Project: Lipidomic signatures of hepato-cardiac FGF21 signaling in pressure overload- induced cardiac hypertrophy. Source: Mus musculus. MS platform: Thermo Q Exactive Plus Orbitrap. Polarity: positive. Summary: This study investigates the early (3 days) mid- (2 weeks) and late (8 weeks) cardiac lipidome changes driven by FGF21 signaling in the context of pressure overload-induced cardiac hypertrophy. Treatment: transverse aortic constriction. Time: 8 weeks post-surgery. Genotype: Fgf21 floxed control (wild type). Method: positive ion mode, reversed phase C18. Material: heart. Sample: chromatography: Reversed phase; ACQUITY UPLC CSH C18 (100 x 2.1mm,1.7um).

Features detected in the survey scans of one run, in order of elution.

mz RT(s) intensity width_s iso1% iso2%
320.2808 164 3.9e5 14 - -
238.2025 166 1.1e6 190 - -
816.7203 166 9.5e5 14 - -
216.1708 166 8.4e5 9 - -
230.1864 166 8.2e5 24 - -
202.1188 166 7.9e5 240 - -
254.1499 166 7.1e5 113 - -
159.1129 166 6.9e5 177 - -
187.1079 166 6.1e5 145 - -
321.2536 166 6.0e5 204 - -
170.1290 166 5.7e5 113 - -
267.2291 166 5.7e5 85 - -
162.1115 166 5.5e5 45 - -
228.1344 166 5.4e5 21 - -
307.2128 166 5.4e5 97 - -
242.1499 166 5.3e5 24 - -
211.1555 166 5.3e5 44 - -
223.1555 166 5.2e5 100 - -
308.1968 166 5.0e5 49 - -
231.1606 166 5.0e5 26 - -
252.1787 166 4.9e5 159 - -
317.2336 166 4.8e5 132 - -
259.1654 166 4.8e5 46 - -
233.1286 166 4.7e5 34 - -
265.1659 166 4.7e5 81 - -
236.1396 166 4.7e5 66 - -
310.2238 166 4.5e5 13 - -
268.2382 166 4.4e5 96 - -
197.1844 166 4.3e5 19 - -
272.1757 166 4.1e5 36 - -
280.2212 166 3.9e5 36 - -
272.2121 168 3.7e5 25 - -
256.1908 170 4.1e5 119 - -
331.2492 181 4.0e5 17 - -
313.2121 181 3.7e5 8 - -
661.4934 189 4.2e5 73 - -
705.5198 189 4.1e5 13 - -
256.1656 189 4.1e5 17 - -
557.3990 191 6.6e5 212 - -
193.0974 191 4.1e5 22 - -
241.1659 194 4.2e5 19 - -
253.2103 196 4.7e5 201 - -
285.3344 198 5.0e5 77 - -
573.4410 198 4.1e5 17 - -
259.1653 200 4.4e5 30 - -
313.2121 200 4.0e5 23 - -
681.6512 202 9.0e5 88 - -
283.2016 202 5.9e5 239 - -
178.0865 202 5.1e5 103 - -
543.3835 202 4.5e5 47 - -
279.1815 202 4.2e5 24 - -
254.1499 204 4.5e5 97 - -
224.1869 204 4.3e5 34 - -
211.1555 204 4.2e5 9 - -
221.2014 204 4.0e5 21 - -
340.3938 206 5.2e5 86 - -
236.1867 207 9.4e5 176 - -
220.1527 207 5.8e5 284 - -
163.0868 207 4.4e5 170 - -
263.1947 207 3.7e5 58 - -
188.1647 207 3.7e5 26 - -
212.1476 209 5.1e5 176 - -
320.2808 209 4.3e5 45 - -
198.1967 209 3.7e5 17 - -
285.2365 211 5.4e5 301 - -
186.1279 211 4.7e5 26 - -
202.1803 211 4.7e5 112 - -
284.1969 211 3.8e5 51 - -
162.1125 213 6.0e5 56 - -
178.1076 213 5.0e5 235 - -
170.1371 213 4.6e5 73 - -
160.0970 213 4.2e5 19 - -
193.1531 213 3.7e5 10 - -
262.2027 213 3.7e5 13 - -
154.1422 215 5.3e5 282 - -
307.2016 215 4.7e5 71 - -
817.7235 217 5.0e5 61 - -
236.2121 217 4.6e5 137 - -
157.0973 217 4.5e5 24 - -
236.1396 217 4.4e5 52 - -
180.1578 217 3.9e5 34 - -
259.1653 219 4.6e5 44 - -
170.1289 219 4.4e5 28 - -
701.6200 221 1.1e6 80 49 -
304.2383 221 6.0e5 240 - -
193.1612 221 4.3e5 56 - -
197.1844 221 3.9e5 13 - -
317.2336 222 4.7e5 39 - -
216.1708 222 3.7e5 11 - -
319.2492 224 4.9e5 201 - -
321.2761 224 4.8e5 106 - -
304.2019 224 4.2e5 17 - -
162.1118 226 6.1e5 52 - -
279.1815 226 4.5e5 28 - -
272.2121 226 4.3e5 19 - -
543.3835 226 4.0e5 24 - -
245.1761 226 3.7e5 24 - -
192.1232 228 8.0e5 257 - -
319.2606 228 3.8e5 22 - -
228.1497 230 4.7e5 86 - -
223.1555 232 4.8e5 57 - -
188.1646 232 3.8e5 10 - -
183.1687 232 3.7e5 19 - -
152.1265 234 4.8e5 92 - -
285.1808 236 5.0e5 256 - -
228.1344 236 4.2e5 41 - -
183.1573 239 4.8e5 123 - -
198.1967 239 4.6e5 26 - -
661.4931 239 3.9e5 9 - -
163.0868 241 4.8e5 18 - -
193.0974 245 4.3e5 20 - -
331.2492 247 4.8e5 61 - -
284.1968 247 4.5e5 20 - -
186.1279 247 4.4e5 41 - -
256.1656 247 3.8e5 35 - -
171.1130 249 5.2e5 41 - -
160.0970 249 4.2e5 28 - -
170.1290 249 3.8e5 15 - -
233.1286 250 4.6e5 26 - -
157.0973 250 4.3e5 24 - -
163.1079 250 3.5e5 19 - -
661.4933 252 4.0e5 13 - -
236.1396 254 4.3e5 15 - -
573.4410 254 3.8e5 15 - -
293.1859 256 5.0e5 184 - -
224.1869 256 4.4e5 50 - -
272.1757 256 3.9e5 13 - -
295.2604 256 3.7e5 11 - -
268.2382 258 5.2e5 93 - -
310.2124 258 4.3e5 17 - -
304.2019 259 4.1e5 34 - -
320.2808 261 4.1e5 37 - -
170.1371 261 4.1e5 17 - -
151.1120 261 4.1e5 19 - -
262.2027 261 3.6e5 12 - -
320.2445 265 6.1e5 303 - -
279.1815 265 4.1e5 12 - -
265.1659 267 4.6e5 58 - -
283.2379 267 4.5e5 131 - -
221.2014 267 4.4e5 21 - -
163.0868 267 4.0e5 30 - -
193.0974 269 4.5e5 15 - -
187.1079 269 4.5e5 21 - -
543.3835 269 4.2e5 20 - -
183.1212 271 5.8e5 246 - -
252.1788 271 4.1e5 26 - -
238.1074 274 5.2e5 274 - -
256.1908 276 5.2e5 106 - -
275.1866 276 4.4e5 11 - -
317.2336 278 4.9e5 83 - -
181.1449 278 4.2e5 76 - -
307.2128 280 4.6e5 84 - -
331.2492 280 4.1e5 17 - -
880.6212 280 4.1e5 17 - -
262.1996 282 5.7e5 157 - -
218.1542 282 5.0e5 280 - -
233.1286 282 4.6e5 23 - -
162.1119 284 6.3e5 34 - -
200.1838 284 5.5e5 22 - -
178.0864 284 4.9e5 38 - -
186.1279 284 4.3e5 11 - -
198.1967 284 3.8e5 24 - -
826.5369 286 9.4e5 9 - -
230.1864 286 4.9e5 21 - -
282.2176 288 5.7e5 254 - -
224.1869 288 4.9e5 21 - -
275.1754 288 4.2e5 52 - -
307.2015 288 3.9e5 13 - -
293.1971 290 5.2e5 301 - -
221.2014 290 4.2e5 30 - -
754.5393 291 1.1e6 13 - -
238.2025 291 8.7e5 83 - -
1057.7331 295 6.8e5 8 - -
1051.7236 295 5.9e5 8 - -
338.3417 295 3.9e5 13 - -
625.5199 297 1.3e6 8 - -
782.5616 301 6.6e5 9 - -
340.3938 303 5.1e5 39 - -
218.1542 303 4.7e5 23 - -
307.2128 303 4.4e5 34 - -
162.1121 305 6.5e5 49 - -
200.1838 307 5.4e5 21 - -
253.2386 307 5.2e5 13 - -
253.2103 307 4.9e5 60 - -
294.1812 307 4.8e5 53 - -
197.2014 307 4.0e5 11 - -
280.2382 307 3.9e5 15 - -
208.1527 308 5.3e5 11 - -
282.2176 308 4.5e5 13 - -
171.1130 310 4.7e5 40 - -
252.1820 310 4.3e5 13 - -
233.1286 310 4.2e5 10 - -
197.1844 312 4.5e5 23 - -
839.5558 314 1.1e6 8 - -
275.1754 314 4.8e5 23 - -
800.7257 316 7.5e5 40 - -
237.1235 316 5.2e5 45 - -
241.1659 320 4.6e5 34 - -
963.6451 322 7.7e5 7 - -
261.2424 322 5.1e5 58 - -
256.1908 322 4.8e5 36 - -
162.1126 323 5.7e5 26 - -
285.3344 323 5.4e5 97 - -
212.1476 323 5.3e5 26 - -
282.2176 323 4.9e5 26 - -
340.3938 323 4.9e5 26 - -
224.1869 323 4.4e5 28 - -
778.5384 325 6.5e5 7 - -
163.0868 325 4.7e5 39 - -
228.1497 325 4.7e5 83 - -
283.2016 325 4.3e5 11 - -
747.5178 327 1.3e6 13 - -
792.5701 327 6.0e5 42 - -
197.2015 327 4.9e5 24 - -
304.2383 327 4.8e5 30 - -
275.1866 327 4.8e5 58 - -
178.1076 327 4.2e5 35 - -
285.1808 327 4.0e5 13 - -
213.1235 331 5.3e5 45 - -
281.2222 331 5.3e5 45 - -
200.1838 331 4.4e5 17 - -
238.1074 333 5.3e5 22 - -
152.1265 333 4.2e5 15 - -
239.1583 333 4.0e5 20 - -
208.1334 335 1.3e6 47 - -
279.2372 335 6.3e5 288 - -
788.5602 335 6.2e5 13 - -
218.1541 335 4.8e5 69 - -
171.1129 335 4.8e5 21 - -
293.1859 335 4.7e5 13 - -
252.1820 335 4.6e5 22 - -
186.1239 337 1.2e6 49 - -
183.1212 337 5.5e5 78 - -
880.6230 337 5.4e5 7 - -
309.2172 337 5.1e5 30 - -
178.0865 337 4.4e5 34 - -
320.2808 337 4.2e5 11 - -
209.1761 339 5.3e5 63 - -
154.1421 339 4.8e5 62 - -
302.2226 340 5.0e5 74 - -
213.1679 342 5.1e5 67 - -
243.1857 344 5.3e5 42 - -
822.6003 346 1.1e6 8 - -
226.1202 350 1.1e6 8 - -
201.7637 350 1.0e6 8 - -
1041.7385 350 5.0e5 10 - -
764.5602 352 6.2e5 11 - -
1027.7239 354 7.0e5 15 63 -
1058.7284 354 5.9e5 12 - -
385.2737 356 9.5e5 13 - -
864.6235 356 6.2e5 17 - -
686.6287 356 4.5e5 17 - -
778.5765 358 1.3e6 11 - -
222.1682 359 5.0e5 13 - -
854.5669 361 8.8e5 8 - -
285.3344 361 5.2e5 137 - -
185.2013 363 5.0e5 13 - -
304.2382 363 4.8e5 25 - -
208.1697 363 4.8e5 14 - -
319.2492 363 4.4e5 19 - -
705.5200 363 4.1e5 10 - -
220.1526 365 4.9e5 21 - -
162.1122 365 4.8e5 35 - -
307.2015 365 4.3e5 19 - -
162.1027 365 4.0e5 19 - -
228.1496 365 3.9e5 19 - -
259.1805 367 1.1e6 25 - -
177.1236 367 9.6e5 31 - -
157.1700 367 5.6e5 40 - -
155.1544 367 5.3e5 19 - -
294.2651 367 5.0e5 12 - -
212.1475 367 4.4e5 23 - -
642.6301 367 4.4e5 12 - -
163.0867 367 4.0e5 27 - -
321.2536 367 3.5e5 21 - -
800.7251 369 8.4e5 54 53 -
895.6187 369 7.6e5 8 - -
314.2225 369 5.9e5 21 - -
268.1655 369 5.7e5 17 - -
238.1074 369 5.3e5 31 - -
285.2364 369 5.2e5 12 - -
245.1941 369 5.0e5 25 - -
265.1546 369 5.0e5 19 - -
253.2386 369 4.8e5 20 - -
209.1843 369 4.6e5 19 - -
290.1862 369 4.6e5 23 - -
237.1234 369 4.4e5 49 - -
213.1234 369 4.1e5 14 - -
338.3416 369 4.0e5 25 - -
283.2015 369 3.9e5 12 - -
291.2542 371 4.5e5 16 - -
187.1231 371 4.5e5 16 - -
255.1814 371 4.2e5 10 - -
911.5770 373 1.2e6 18 43 -
1034.7286 377 4.7e5 8 - -
760.5301 383 1.3e6 10 - -
768.5929 383 1.0e6 12 - -
685.6250 383 8.6e5 54 - -
804.5525 383 5.7e5 14 - -
817.7217 383 4.8e5 13 - -
266.1386 383 3.4e5 10 - -
742.5763 385 7.5e5 10 - -
836.6093 392 7.4e5 19 - -
979.7235 394 5.8e5 8 - -
261.2423 398 4.7e5 37 - -
162.1120 400 4.7e5 27 - -
170.1370 400 4.7e5 27 - -
314.2226 402 4.6e5 25 - -
253.2386 402 3.7e5 12 - -
599.5043 404 1.2e6 8 - -
180.1133 404 5.0e5 13 - -
193.1450 404 4.2e5 29 - -
320.2444 404 4.2e5 14 - -
209.1843 406 4.8e5 21 - -
291.2067 406 4.3e5 68 - -
860.6178 408 6.7e5 9 - -
170.1653 408 4.8e5 38 - -
157.1700 408 4.5e5 9 - -
275.1865 408 4.3e5 21 - -
183.1574 410 4.8e5 15 - -
183.1212 412 4.8e5 56 - -
281.2222 412 4.2e5 17 - -
788.5215 415 7.6e5 7 - -
625.5200 415 7.5e5 9 - -
204.1385 415 5.9e5 76 - -
290.1862 415 4.4e5 23 - -
236.1648 417 1.1e6 105 - -
182.1372 417 9.3e5 65 - -
277.1547 417 5.3e5 71 - -
155.1545 417 5.2e5 75 - -
294.1811 417 4.2e5 21 - -
836.6109 419 9.3e5 8 - -
265.2386 419 8.1e5 76 - -
294.2652 419 5.7e5 76 - -
262.1999 419 4.7e5 19 - -
575.5041 421 9.1e5 8 - -
289.2386 421 6.6e5 59 - -
249.1791 421 5.2e5 75 - -
320.2332 421 5.2e5 46 - -
152.1435 421 4.8e5 54 - -
526.2937 423 1.2e6 9 - -
817.7237 423 5.7e5 23 - -
692.5601 425 5.9e5 7 - -
293.2446 425 4.5e5 17 - -
770.5103 427 1.3e6 11 45 -
191.1395 427 8.8e5 63 - -
200.1397 427 8.2e5 44 - -
220.1891 427 6.6e5 105 - -
269.1971 427 5.9e5 71 - -
283.2128 427 5.8e5 49 - -
213.1680 427 5.4e5 32 - -
301.2386 429 1.1e6 65 - -
893.6395 431 1.1e6 9 - -
309.2284 431 5.8e5 57 - -
269.1761 431 5.2e5 414 - -
252.1820 431 5.2e5 40 - -
209.1844 431 5.0e5 25 - -
180.1134 431 4.8e5 34 - -
230.1501 432 7.7e5 55 - -
243.1897 432 7.3e5 57 - -
176.0709 432 6.1e5 75 - -
225.1235 432 5.3e5 31 - -
244.2020 432 5.2e5 23 - -
162.0915 432 5.1e5 100 - -
162.1122 432 4.9e5 15 - -
280.2495 434 1.3e6 61 - -
227.1866 434 1.3e6 59 - -
164.1185 434 1.2e6 63 - -
627.5357 434 1.1e6 10 - -
246.1602 434 1.0e6 63 - -
238.1743 434 9.9e5 63 - -
247.1917 434 9.5e5 67 - -
206.1290 434 9.1e5 67 - -
238.2026 434 8.9e5 63 - -
291.2543 434 5.9e5 23 - -
253.2386 434 5.3e5 46 - -
300.2070 434 5.3e5 61 - -
291.2068 434 5.0e5 21 - -
253.2104 434 4.8e5 52 - -
233.1842 436 1.3e6 105 - -
263.1866 436 1.3e6 63 - -
245.1649 436 1.2e6 61 - -
182.1291 436 1.2e6 63 - -
263.1754 436 1.2e6 61 - -
177.1467 436 1.2e6 65 - -
704.5166 436 1.1e6 63 - -
267.1815 436 1.1e6 81 - -
816.7197 436 9.5e5 42 - -
941.6604 436 9.4e5 8 - -
264.1707 436 9.2e5 59 - -
284.2444 436 6.9e5 61 - -
242.2056 436 6.1e5 59 - -
276.1707 436 6.1e5 53 - -
271.2016 436 5.7e5 99 - -
209.1762 436 4.9e5 41 - -
880.6217 436 4.7e5 21 - -
200.1839 436 4.2e5 19 - -
234.1966 438 1.2e6 63 - -
258.1966 438 1.2e6 63 - -
178.1228 438 1.1e6 81 - -
